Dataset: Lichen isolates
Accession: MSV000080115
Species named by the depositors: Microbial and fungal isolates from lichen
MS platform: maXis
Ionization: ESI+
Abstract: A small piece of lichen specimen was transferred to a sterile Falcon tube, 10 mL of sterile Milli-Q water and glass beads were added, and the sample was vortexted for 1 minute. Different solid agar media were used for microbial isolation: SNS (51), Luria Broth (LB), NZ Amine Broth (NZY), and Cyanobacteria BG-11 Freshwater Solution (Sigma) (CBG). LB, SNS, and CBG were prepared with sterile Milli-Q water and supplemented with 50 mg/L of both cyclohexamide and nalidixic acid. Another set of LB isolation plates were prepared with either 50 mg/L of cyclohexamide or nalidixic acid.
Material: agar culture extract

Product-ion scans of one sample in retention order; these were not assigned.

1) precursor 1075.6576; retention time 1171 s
very strong [above 50% of base peak] | 129.981	130.990	150.132	227.095	261.134	375.164	407.818	444.869	492.173	577.156	589.539	598.382	630.161	653.190	657.521	716.742	778.389	844.521	859.089	888.552	1026.566	1072.707

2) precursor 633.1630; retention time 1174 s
very strong [above 50% of base peak] | 631.445
strong [15-50%] | 185.110	240.851	288.267	301.127	363.217	371.107	372.118	373.094	378.908	397.213	437.815	445.122	506.807	509.301	511.513	585.077	585.862	619.351	630.480	631.180	631.270

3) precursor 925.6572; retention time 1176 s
very strong [above 50% of base peak] | 922.009	925.646
strong [15-50%] | 923.022
medium [4-15%] | 111.952	221.157	243.937	262.138	303.199	373.100	385.164	429.997	455.120	470.291	512.216	523.420	560.006	612.145	662.260	731.492	742.416	847.521	856.472

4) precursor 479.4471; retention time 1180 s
very strong [above 50% of base peak] | 479.440
strong [15-50%] | 441.297	461.421	462.428	477.310
medium [4-15%] | 107.008	116.964	125.105	213.185	224.112	225.141	321.320	337.152	392.085	398.757	407.023	419.745	421.355	422.357	426.315	463.435	476.327

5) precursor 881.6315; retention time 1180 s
very strong [above 50% of base peak] | 217.103	881.620
strong [15-50%] | 218.111
medium [4-15%] | 197.111	217.822	283.000	285.126	318.973	437.191	439.287	441.285	457.334	458.280	565.383	664.428	713.942	742.177	799.687	802.466	838.441	860.116	879.777

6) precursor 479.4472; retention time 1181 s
very strong [above 50% of base peak] | 321.326	461.427
strong [15-50%] | 181.956	202.028	217.102	225.140	225.162	284.834	303.983	319.300	322.330	329.170	332.794	339.054	418.306	421.358	422.368	426.952	441.294	442.300	458.399	462.430

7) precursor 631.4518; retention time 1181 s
very strong [above 50% of base peak] | 117.958	156.948	169.194	208.097	217.082	272.988	279.984	306.901	329.112	411.843	445.280	457.884	469.355	499.174	543.461	547.133	547.678	561.914	623.946	629.535	629.646	629.901

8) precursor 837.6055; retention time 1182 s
very strong [above 50% of base peak] | 104.050	173.081
strong [15-50%] | 209.047	218.104	301.175	354.280	371.088	389.260	405.133	421.324	471.341	539.543	569.218	601.853	606.304	645.486	670.403	700.935	707.484	763.237	797.020	835.591

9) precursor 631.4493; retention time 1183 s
very strong [above 50% of base peak] | 158.962	170.967	272.985	370.996	400.229	456.343	462.302	463.257	586.156	587.974	628.508	629.396	629.405	629.584
strong [15-50%] | 173.084	212.990	273.054	302.209	303.938	337.134	354.737	629.460

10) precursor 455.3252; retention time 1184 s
very strong [above 50% of base peak] | 149.032	193.240	221.192	265.098	308.192	315.171	427.844	440.442	452.312	452.805
strong [15-50%] | 129.988	210.046	230.062	236.984	282.963	323.127	340.752	352.173	358.796	372.171	437.298	452.266

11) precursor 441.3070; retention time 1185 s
very strong [above 50% of base peak] | 436.022	438.239	438.411	439.319	439.366
strong [15-50%] | 98.987	123.889	158.969	172.171	173.078	191.187	228.916	236.976	260.073	294.183	367.367	373.230	412.295	436.350	438.785	439.023	439.264

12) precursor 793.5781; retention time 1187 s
very strong [above 50% of base peak] | 107.066	135.011	208.133	217.109	262.135	272.177	309.974	360.242	371.158	373.158	377.082	414.864	430.897	498.303	515.884	572.918	640.469	694.003	722.203	788.600	791.565	791.611

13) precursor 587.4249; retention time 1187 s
very strong [above 50% of base peak] | 152.153	158.962	173.074	184.886	214.962	221.009	226.951	230.884	232.744	277.048	285.819	310.299	362.929	441.314	535.308	556.488	580.072	583.873	584.372	584.878	585.573	585.891

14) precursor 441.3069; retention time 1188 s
very strong [above 50% of base peak] | 129.951	129.989	182.813	215.096	225.090	316.848	371.159	408.289	418.759	438.259	438.410	439.236	439.300	439.377	439.413
strong [15-50%] | 303.078	306.877	315.154	377.260	385.305	392.878	438.242

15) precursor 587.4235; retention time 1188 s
very strong [above 50% of base peak] | 173.076
strong [15-50%] | 146.109	174.998	207.823	265.958	281.295	302.898	343.127	344.936	357.216	381.299	450.141	507.130	527.728	533.096	541.427	559.422	568.620	577.695	584.379	585.278	585.574

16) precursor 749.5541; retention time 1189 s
very strong [above 50% of base peak] | 216.959	226.024	289.157	301.206	306.180	317.202	333.943	371.165	387.006	389.237	418.042	519.330	544.984	584.384	617.509	672.053	709.376	711.386
strong [15-50%] | 98.987	459.888	474.934	613.396

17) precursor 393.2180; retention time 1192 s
very strong [above 50% of base peak] | 96.013	117.891	139.004	199.094	226.954	246.921	256.300	277.177	281.849	300.891	314.270	322.973	369.128	369.743	391.162	391.294

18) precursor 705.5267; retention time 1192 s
very strong [above 50% of base peak] | 158.965	226.954	239.236	362.917	430.910	565.479	566.493
strong [15-50%] | 159.964	227.958	230.992	242.918	283.183	356.950	423.205	431.929	544.458	563.508	565.554	593.948	634.881	640.881	682.951

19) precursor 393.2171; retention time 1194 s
very strong [above 50% of base peak] | 100.956	120.979	149.016	199.090	216.920	244.963	256.873	257.968	282.246	304.054	324.871	329.172	338.129	384.108	390.217	390.996	391.233	391.673

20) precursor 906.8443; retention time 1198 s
very strong [above 50% of base peak] | 226.950
strong [15-50%] | 294.942	362.927	430.902	702.859
medium [4-15%] | 158.967	222.116	242.921	337.143	363.923	422.869	473.235	498.933	535.040	634.873	635.871	639.029	704.860	770.850	851.759	903.595	904.596

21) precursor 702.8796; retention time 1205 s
very strong [above 50% of base peak] | 226.951	430.911
strong [15-50%] | 158.963	362.927	498.901	566.889
medium [4-15%] | 57.969	90.975	149.138	163.900	169.211	186.029	282.272	294.939	363.928	407.458	431.916	565.472	567.887	635.891	686.375	700.984

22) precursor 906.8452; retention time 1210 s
very strong [above 50% of base peak] | 226.951
strong [15-50%] | 158.962	362.926	430.914	634.876	770.853
medium [4-15%] | 227.957	294.938	363.925	498.899	566.892	635.874	702.871
weak [below 4%] | 57.958	364.926	400.792	432.914	499.903	567.968	636.889	703.858	838.838

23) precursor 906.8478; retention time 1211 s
very strong [above 50% of base peak] | 226.952
strong [15-50%] | 362.924	430.909	634.880	770.847
medium [4-15%] | 158.963	286.980	294.937	498.899	566.888	702.869	769.064	771.853	838.836
weak [below 4%] | 133.082	226.905	305.009	453.010	471.296	491.893	635.900	772.870

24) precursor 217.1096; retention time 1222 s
very strong [above 50% of base peak] | 74.956	100.935	108.001	116.938	133.933	135.942	156.981	158.884	172.882	187.131	192.918	193.002	194.107	205.945	214.127	215.162
strong [15-50%] | 72.062	157.964	171.915	174.982	176.939	205.976

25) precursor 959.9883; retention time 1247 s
very strong [above 50% of base peak] | 250.086	755.557	761.240	831.044	889.451	958.005
